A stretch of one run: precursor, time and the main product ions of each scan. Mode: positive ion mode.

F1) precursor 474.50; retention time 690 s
|mass|INTENSITY (%)|
|---:|---:|
|445.120|100|
|341.015|79|
|429.090|65|
|369.125|39|
|446.124|35|
|400.063|32|
|281.053|32|
|430.089|30|
|295.105|30|
|184.042|27|

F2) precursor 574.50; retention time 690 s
|mass|INTENSITY (%)|
|---:|---:|
|567.253|100|
|552.243|83|
|565.232|80|
|569.294|73|
|555.209|72|
|551.212|70|
|559.285|68|
|564.355|54|
|570.299|53|
|562.319|49|

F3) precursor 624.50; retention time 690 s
|mass|INTENSITY (%)|
|---:|---:|
|610.177|100|
|605.330|96|
|355.069|64|
|611.182|54|
|606.326|36|
|448.306|35|
|357.182|35|
|612.175|29|
|610.316|23|
|430.290|22|

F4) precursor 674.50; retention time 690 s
|mass|INTENSITY (%)|
|---:|---:|
|669.365|100|
|662.290|100|
|667.347|83|
|657.224|69|
|665.291|67|
|343.212|67|
|663.297|64|
|651.262|63|
|662.391|60|
|659.378|60|

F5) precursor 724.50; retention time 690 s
|mass|INTENSITY (%)|
|---:|---:|
|711.355|100|
|713.341|73|
|716.335|40|
|703.335|32|
|712.353|26|
|702.375|25|
|719.360|24|
|719.264|24|
|718.384|23|
|709.346|23|

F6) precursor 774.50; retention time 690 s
|mass|INTENSITY (%)|
|---:|---:|
|751.352|100|
|760.384|63|
|772.397|52|
|767.338|50|
|769.375|44|
|758.213|43|
|759.249|39|
|757.352|39|
|758.550|36|
|752.388|34|

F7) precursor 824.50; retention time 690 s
|mass|INTENSITY (%)|
|---:|---:|
|343.206|100|
|328.220|23|
|344.205|22|
|215.136|17|
|427.289|17|
|187.142|11|
|819.469|9|
|703.416|8|
|504.240|7|
|801.379|7|

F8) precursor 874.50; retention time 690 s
|mass|INTENSITY (%)|
|---:|---:|
|854.643|100|
|343.208|89|
|857.539|84|
|851.640|82|
|854.205|75|
|855.566|68|
|857.902|63|
|872.316|62|
|855.224|61|
|852.497|61|

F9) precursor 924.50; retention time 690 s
|mass|INTENSITY (%)|
|---:|---:|
|905.175|100|
|903.456|86|
|921.508|83|
|907.353|74|
|906.979|71|
|910.550|71|
|908.307|69|
|904.554|60|
|914.435|58|
|912.311|58|

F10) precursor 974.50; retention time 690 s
|mass|INTENSITY (%)|
|---:|---:|
|952.588|100|
|967.818|81|
|959.417|74|
|972.583|68|
|959.823|61|
|960.469|61|
|963.223|61|
|956.266|61|
|949.806|60|
|962.006|59|

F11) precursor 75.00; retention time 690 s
|mass|INTENSITY (%)|
|---:|---:|
|59.049|100|
|61.032|14|
|53.003|12|
|65.038|9|
|69.045|8|
|57.066|6|
|72.081|4|
|56.049|4|
|70.065|4|
|53.041|4|

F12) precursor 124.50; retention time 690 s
|mass|INTENSITY (%)|
|---:|---:|
|118.085|100|
|59.048|52|
|58.064|35|
|65.038|24|
|121.026|19|
|73.063|16|
|59.071|16|
|55.054|13|
|72.080|12|
|57.064|10|

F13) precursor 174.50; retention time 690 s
|mass|INTENSITY (%)|
|---:|---:|
|130.064|100|
|149.024|86|
|135.044|50|
|73.064|49|
|77.039|49|
|133.067|46|
|91.057|45|
|84.959|44|
|93.068|41|
|105.069|39|

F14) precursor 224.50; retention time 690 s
|mass|INTENSITY (%)|
|---:|---:|
|149.022|100|
|205.156|83|
|220.181|41|
|159.065|35|
|217.109|33|
|69.070|29|
|155.090|26|
|203.064|25|
|209.124|25|
|121.099|24|

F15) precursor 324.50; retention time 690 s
|mass|INTENSITY (%)|
|---:|---:|
|302.233|100|
|315.135|95|
|312.215|92|
|301.154|79|
|310.200|69|
|199.170|63|
|321.115|60|
|305.107|57|
|98.982|56|
|313.228|56|

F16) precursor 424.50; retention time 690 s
|mass|INTENSITY (%)|
|---:|---:|
|405.225|100|
|221.083|22|
|422.039|21|
|415.253|20|
|406.231|17|
|409.177|15|
|415.197|14|
|419.203|13|
|407.222|13|
|295.108|13|

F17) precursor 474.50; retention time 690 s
|mass|INTENSITY (%)|
|---:|---:|
|341.017|100|
|445.120|77|
|429.087|65|
|446.115|49|
|221.083|43|
|342.017|37|
|343.013|34|
|281.049|34|
|447.116|34|
|207.028|32|

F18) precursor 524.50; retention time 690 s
|mass|INTENSITY (%)|
|---:|---:|
|281.053|100|
|366.072|41|
|521.328|37|
|503.117|35|
|519.149|32|
|415.048|31|
|499.341|27|
|282.052|26|
|341.019|23|
|517.240|22|

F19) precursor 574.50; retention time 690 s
|mass|INTENSITY (%)|
|---:|---:|
|569.290|100|
|570.303|89|
|565.268|86|
|561.226|73|
|559.219|73|
|557.289|68|
|567.249|60|
|567.292|57|
|559.293|57|
|459.261|55|

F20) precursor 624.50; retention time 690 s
|mass|INTENSITY (%)|
|---:|---:|
|605.334|100|
|610.181|52|
|357.184|46|
|606.339|38|
|355.071|31|
|611.193|26|
|607.349|23|
|603.325|22|
|612.183|19|
|356.076|17|

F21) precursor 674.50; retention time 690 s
|mass|INTENSITY (%)|
|---:|---:|
|429.094|100|
|663.300|97|
|667.338|94|
|662.279|87|
|665.319|76|
|668.332|75|
|661.324|68|
|343.210|67|
|341.015|65|
|669.295|58|

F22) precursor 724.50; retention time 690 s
|mass|INTENSITY (%)|
|---:|---:|
|711.353|100|
|712.365|44|
|721.290|39|
|715.336|36|
|699.287|34|
|705.306|33|
|716.429|30|
|718.299|26|
|713.342|25|
|699.776|25|

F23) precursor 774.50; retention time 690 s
|mass|INTENSITY (%)|
|---:|---:|
|758.219|100|
|759.216|72|
|751.457|65|
|765.233|55|
|760.210|48|
|765.431|43|
|751.306|43|
|757.352|43|
|756.406|38|
|755.376|38|

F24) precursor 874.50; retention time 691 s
|mass|INTENSITY (%)|
|---:|---:|
|854.428|100|
|851.702|99|
|855.239|95|
|858.413|85|
|860.427|77|
|852.527|74|
|872.706|72|
|870.496|72|
|861.020|64|
|343.210|63|

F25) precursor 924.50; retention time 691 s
|mass|INTENSITY (%)|
|---:|---:|
|918.443|100|
|906.492|99|
|907.462|96|
|905.267|93|
|912.196|91|
|919.445|88|
|905.509|85|
|904.162|82|
|908.461|73|
|922.479|71|

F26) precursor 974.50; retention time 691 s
|mass|INTENSITY (%)|
|---:|---:|
|970.457|100|
|955.716|89|
|968.415|79|
|946.522|67|
|970.085|60|
|956.143|59|
|961.456|58|
|957.799|58|
|964.585|56|
|953.578|56|

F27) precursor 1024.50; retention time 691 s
|mass|INTENSITY (%)|
|---:|---:|
|343.208|100|
|344.212|27|
|328.220|22|
|427.287|16|
|703.397|15|
|1009.574|12|
|930.524|11|
|215.135|11|
|802.459|10|
|1022.955|10|

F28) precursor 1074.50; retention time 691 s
|mass|INTENSITY (%)|
|---:|---:|
|1058.287|100|
|1058.033|87|
|1058.540|87|
|1057.783|86|
|1058.792|80|
|1054.281|56|
|1053.789|51|
|1059.544|49|
|343.208|48|
|1059.050|45|

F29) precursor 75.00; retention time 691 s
|mass|INTENSITY (%)|
|---:|---:|
|59.050|100|
|69.047|26|
|53.002|12|
|61.042|6|
|60.079|4|
|50.015|3|
|65.041|3|
|58.870|2|
|60.056|2|
|53.043|1|

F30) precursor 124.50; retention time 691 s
|mass|INTENSITY (%)|
|---:|---:|
|118.087|100|
|59.049|57|
|58.065|29|
|73.065|27|
|65.039|22|
|91.054|21|
|59.073|16|
|72.080|13|
|106.067|13|
|93.035|12|

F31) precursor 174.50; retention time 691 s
|mass|INTENSITY (%)|
|---:|---:|
|149.022|100|
|135.042|67|
|163.035|66|
|130.065|64|
|170.089|52|
|117.072|51|
|136.094|50|
|135.100|50|
|105.068|50|
|143.081|48|

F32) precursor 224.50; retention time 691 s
|mass|INTENSITY (%)|
|---:|---:|
|205.159|100|
|149.023|95|
|159.068|40|
|219.174|25|
|203.141|25|
|133.098|24|
|195.116|23|
|206.161|21|
|215.153|21|
|169.110|19|

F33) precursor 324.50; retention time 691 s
|mass|INTENSITY (%)|
|---:|---:|
|312.218|100|
|299.144|88|
|229.144|84|
|271.134|77|
|302.236|69|
|315.142|69|
|301.144|65|
|295.231|64|
|317.137|62|
|316.162|60|

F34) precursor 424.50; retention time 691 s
|mass|INTENSITY (%)|
|---:|---:|
|405.223|100|
|412.251|22|
|295.103|21|
|406.227|21|
|413.144|16|
|419.208|14|
|422.037|12|
|414.303|12|
|341.013|12|
|315.082|12|

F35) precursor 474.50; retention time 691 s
|mass|INTENSITY (%)|
|---:|---:|
|445.121|100|
|341.016|93|
|429.091|87|
|221.082|59|
|446.124|53|
|295.103|52|
|459.174|43|
|369.121|39|
|147.065|36|
|281.049|36|

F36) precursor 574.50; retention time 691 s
|mass|INTENSITY (%)|
|---:|---:|
|569.289|100|
|563.347|97|
|557.285|93|
|553.251|88|
|555.266|79|
|552.213|68|
|564.363|67|
|567.285|67|
|570.206|63|
|560.335|63|

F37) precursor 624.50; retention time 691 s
|mass|INTENSITY (%)|
|---:|---:|
|605.332|100|
|610.183|51|
|606.332|51|
|357.180|44|
|611.184|35|
|355.069|32|
|608.351|17|
|604.338|17|
|607.334|16|
|612.193|16|

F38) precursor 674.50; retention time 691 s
|mass|INTENSITY (%)|
|---:|---:|
|662.295|100|
|667.341|72|
|657.243|53|
|669.351|44|
|665.304|41|
|657.343|41|
|655.356|38|
|663.296|36|
|666.321|36|
|343.207|33|

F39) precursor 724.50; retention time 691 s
|mass|INTENSITY (%)|
|---:|---:|
|711.345|100|
|713.353|63|
|701.372|33|
|719.389|30|
|712.365|29|
|717.362|26|
|702.324|24|
|714.385|23|
|721.317|20|
|720.266|20|

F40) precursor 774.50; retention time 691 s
|mass|INTENSITY (%)|
|---:|---:|
|757.376|100|
|755.353|83|
|759.208|65|
|751.344|53|
|771.442|47|
|758.408|45|
|750.425|45|
|753.374|43|
|772.364|42|
|769.327|42|

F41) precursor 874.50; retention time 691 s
|mass|INTENSITY (%)|
|---:|---:|
|858.431|100|
|854.418|74|
|851.025|69|
|854.626|68|
|857.298|60|
|853.378|53|
|343.210|49|
|863.066|48|
|855.424|48|
|871.127|45|

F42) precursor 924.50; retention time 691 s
|mass|INTENSITY (%)|
|---:|---:|
|921.479|100|
|904.554|91|
|905.169|90|
|906.533|82|
|909.375|80|
|903.441|79|
|905.464|77|
|907.196|75|
|918.414|68|
|922.397|66|

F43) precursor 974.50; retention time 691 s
|mass|INTENSITY (%)|
|---:|---:|
|970.377|100|
|961.504|100|
|958.089|89|
|963.259|81|
|955.490|79|
|955.248|72|
|966.043|67|
|967.430|63|
|952.785|62|
|961.942|60|

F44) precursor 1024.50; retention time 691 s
|mass|INTENSITY (%)|
|---:|---:|
|343.209|100|
|328.221|25|
|344.213|19|
|802.465|15|
|703.403|15|
|427.289|13|
|997.520|12|
|215.137|11|
|956.964|9|
|685.397|9|

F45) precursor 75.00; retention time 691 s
|mass|INTENSITY (%)|
|---:|---:|
|59.050|100|
|53.004|19|
|69.046|12|
|61.028|10|
|60.080|6|
|53.040|3|
|72.080|2|
|65.040|2|
|58.065|2|
|70.067|1|

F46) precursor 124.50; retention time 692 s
|mass|INTENSITY (%)|
|---:|---:|
|118.086|100|
|59.049|60|
|58.065|42|
|77.038|25|
|91.053|24|
|65.039|20|
|121.029|20|
|119.088|20|
|121.087|17|
|73.067|16|

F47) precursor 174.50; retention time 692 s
|mass|INTENSITY (%)|
|---:|---:|
|149.025|100|
|130.064|95|
|93.066|92|
|135.044|75|
|133.068|67|
|84.958|67|
|162.113|66|
|105.066|64|
|168.073|55|
|79.055|48|

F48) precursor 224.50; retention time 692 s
|mass|INTENSITY (%)|
|---:|---:|
|205.158|100|
|149.022|83|
|93.069|45|
|220.183|28|
|73.063|26|
|145.101|26|
|219.170|25|
|163.148|25|
|217.107|23|
|69.069|22|

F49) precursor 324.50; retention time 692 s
|mass|INTENSITY (%)|
|---:|---:|
|112.895|100|
|312.219|98|
|301.145|85|
|299.137|66|
|275.118|58|
|203.104|57|
|302.140|55|
|255.118|54|
|257.094|51|
|244.176|50|

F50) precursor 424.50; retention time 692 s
|mass|INTENSITY (%)|
|---:|---:|
|405.224|100|
|406.229|20|
|419.206|16|
|409.190|15|
|411.191|14|
|407.174|13|
|295.100|13|
|207.035|12|
|407.218|11|
|177.112|10|

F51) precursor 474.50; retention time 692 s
|mass|INTENSITY (%)|
|---:|---:|
|445.115|100|
|341.016|95|
|429.085|87|
|221.082|50|
|471.129|50|
|147.067|46|
|430.080|45|
|369.121|40|
|342.013|39|
|446.116|39|

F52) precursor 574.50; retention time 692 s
|mass|INTENSITY (%)|
|---:|---:|
|555.265|100|
|557.289|73|
|561.283|59|
|569.301|58|
|570.299|57|
|551.223|55|
|568.314|55|
|567.269|47|
|558.281|46|
|553.241|41|

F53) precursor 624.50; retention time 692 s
|mass|INTENSITY (%)|
|---:|---:|
|605.329|100|
|606.331|54|
|357.179|43|
|610.179|35|
|355.067|25|
|611.177|20|
|607.338|15|
|612.185|13|
|608.369|12|
|604.323|9|

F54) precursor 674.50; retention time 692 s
|mass|INTENSITY (%)|
|---:|---:|
|667.332|100|
|663.296|67|
|662.295|57|
|343.210|45|
|429.089|38|
|670.335|37|
|658.371|36|
|651.356|35|
|341.023|34|
|668.350|29|

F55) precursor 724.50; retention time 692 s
|mass|INTENSITY (%)|
|---:|---:|
|711.350|100|
|713.362|83|
|709.320|50|
|707.318|40|
|701.374|40|
|718.256|38|
|712.345|34|
|704.387|34|
|719.271|33|
|715.345|31|

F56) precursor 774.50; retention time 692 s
|mass|INTENSITY (%)|
|---:|---:|
|759.219|100|
|757.391|68|
|752.344|50|
|758.227|49|
|751.340|49|
|771.391|44|
|761.225|40|
|769.915|40|
|760.212|40|
|759.375|39|

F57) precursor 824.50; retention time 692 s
|mass|INTENSITY (%)|
|---:|---:|
|343.209|100|
|328.223|19|
|215.139|18|
|802.436|18|
|344.210|18|
|822.440|16|
|815.404|14|
|427.288|14|
|187.147|13|
|801.394|12|

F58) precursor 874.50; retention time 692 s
|mass|INTENSITY (%)|
|---:|---:|
|853.430|100|
|855.421|87|
|852.403|82|
|871.388|79|
|860.375|79|
|865.396|61|
|851.423|59|
|855.223|57|
|856.379|57|
|857.223|53|

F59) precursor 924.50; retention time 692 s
|mass|INTENSITY (%)|
|---:|---:|
|922.008|100|
|914.728|84|
|921.457|78|
|909.432|72|
|902.380|72|
|918.489|66|
|907.378|66|
|913.563|64|
|904.543|62|
|905.561|60|

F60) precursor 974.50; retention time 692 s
|mass|INTENSITY (%)|
|---:|---:|
|954.562|100|
|959.785|91|
|957.400|84|
|955.403|79|
|968.788|75|
|962.595|70|
|963.527|67|
|968.449|65|
|967.784|63|
|956.426|62|

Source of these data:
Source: Homo sapiens
Acquired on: TripleTOF 5600+
Material: serum
Clinical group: NASH without carcinoma
Method: SWATH positive mode
Title: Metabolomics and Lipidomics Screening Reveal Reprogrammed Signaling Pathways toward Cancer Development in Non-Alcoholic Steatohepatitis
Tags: NASH, HCC, Cancer, Metabolomics
